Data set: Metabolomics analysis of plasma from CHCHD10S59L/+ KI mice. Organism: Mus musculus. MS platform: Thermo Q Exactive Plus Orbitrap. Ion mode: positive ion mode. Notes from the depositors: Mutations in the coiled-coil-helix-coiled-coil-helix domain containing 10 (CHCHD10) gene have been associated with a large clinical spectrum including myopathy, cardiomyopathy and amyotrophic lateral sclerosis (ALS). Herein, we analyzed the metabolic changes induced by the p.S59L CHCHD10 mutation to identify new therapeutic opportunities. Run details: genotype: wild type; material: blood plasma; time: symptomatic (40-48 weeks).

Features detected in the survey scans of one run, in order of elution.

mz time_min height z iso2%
494.813 17.54 1.9e6 1 -
471.797 17.54 1.5e6 - -
470.813 17.54 1.4e6 - -
128.951 17.54 1.3e6 - -
223.989 17.54 1.2e6 - -
299.890 17.54 1.1e6 - -
453.786 17.54 8.8e5 - -
169.978 17.54 8.6e5 - -
301.889 17.54 8.5e5 - -
490.819 17.54 7.7e5 1 -
116.972 17.54 7.2e5 - -
113.964 17.54 7.2e5 - -
306.893 17.54 6.7e5 - -
204.124 17.54 6.3e5 - -
280.868 17.54 6.3e5 - -
291.013 17.54 5.7e5 - -
200.973 17.54 5.2e5 - -
97.040 17.54 4.5e5 - -
74.072 17.54 4.3e5 - -
140.996 17.54 3.9e5 - -
69.046 17.54 3.9e5 - -
218.615 17.54 3.9e5 - -
199.988 17.54 3.6e5 - -
275.890 17.54 3.3e5 - -
182.986 17.54 3.1e5 - -
140.952 17.54 3.0e5 - -
160.134 17.54 3.0e5 - -
154.991 17.54 2.9e5 - -
469.801 17.54 2.9e5 - -
118.968 17.54 2.9e5 - -
170.118 17.54 2.8e5 - -
182.962 17.54 2.6e5 - -
210.161 17.54 2.5e5 - -
227.983 17.54 2.5e5 - -
165.983 17.54 2.5e5 - -
468.818 17.54 2.4e5 - -
178.991 17.54 2.4e5 - -
130.967 17.54 2.4e5 - -
184.986 17.55 1.4e6 1 37
186.957 17.55 1.1e6 - -
158.962 17.55 9.0e5 - -
143.959 17.55 5.3e5 - -
161.970 17.55 3.6e5 - -
201.009 17.55 3.0e5 - -
670.941 17.55 2.5e5 - -
361.225 17.56 3.8e5 2 -
678.436 17.59 2.5e5 2 -
303.885 17.62 1.4e6 1 -
139.988 17.62 7.6e5 - -
128.951 17.62 5.8e5 - -
116.972 17.62 3.2e5 - -
141.984 17.62 3.0e5 - -
143.959 17.62 2.7e5 - -
470.813 17.62 2.4e5 - -
186.957 17.62 5.5e5 - -
158.962 17.62 4.9e5 - -
670.439 17.66 3.0e5 1 -
241.130 17.69 3.0e5 - -
303.885 17.70 3.7e5 - -
74.061 17.73 3.0e5 - -
315.635 17.74 3.1e5 - -
246.182 17.75 5.2e5 1 -
184.986 17.76 7.6e5 - -
303.885 17.76 5.3e5 - -
162.113 17.76 5.2e5 - -
186.957 17.76 4.6e5 - -
223.989 17.76 3.4e5 - -
59.061 17.76 3.0e5 - -
86.097 17.76 3.0e5 - -
186.981 17.76 2.6e5 - -
143.959 17.76 2.5e5 - -
74.061 17.78 3.2e5 - -
296.259 17.79 3.6e5 - -
242.643 17.82 4.7e5 2 -
146.166 17.84 5.1e5 1 -
167.013 17.84 8.7e5 - -
125.987 17.84 8.2e5 - -
84.960 17.85 5.6e5 - -
439.680 17.86 1.0e6 2 -
143.997 17.87 2.7e5 - -
222.113 17.87 2.5e5 - -
83.061 17.88 4.2e5 - -
296.259 17.89 3.8e5 1 -
179.129 17.90 3.1e5 2 -
242.114 17.90 1.0e6 1 -
119.090 17.94 8.6e5 - -
104.071 17.94 3.0e5 - -
60.045 17.95 4.7e5 - -
125.987 17.96 5.3e5 - -
74.061 17.97 4.2e5 - -
104.108 18.02 5.3e5 - -
83.061 18.02 3.2e5 - -
74.061 18.02 4.6e5 - -
271.141 18.02 3.8e5 1 -
70.066 18.02 3.1e5 - -
143.959 18.03 2.5e5 - -
74.061 18.04 4.6e5 - -
60.045 18.06 5.5e5 - -
158.962 18.07 3.3e5 - -
285.156 18.08 2.4e5 - -
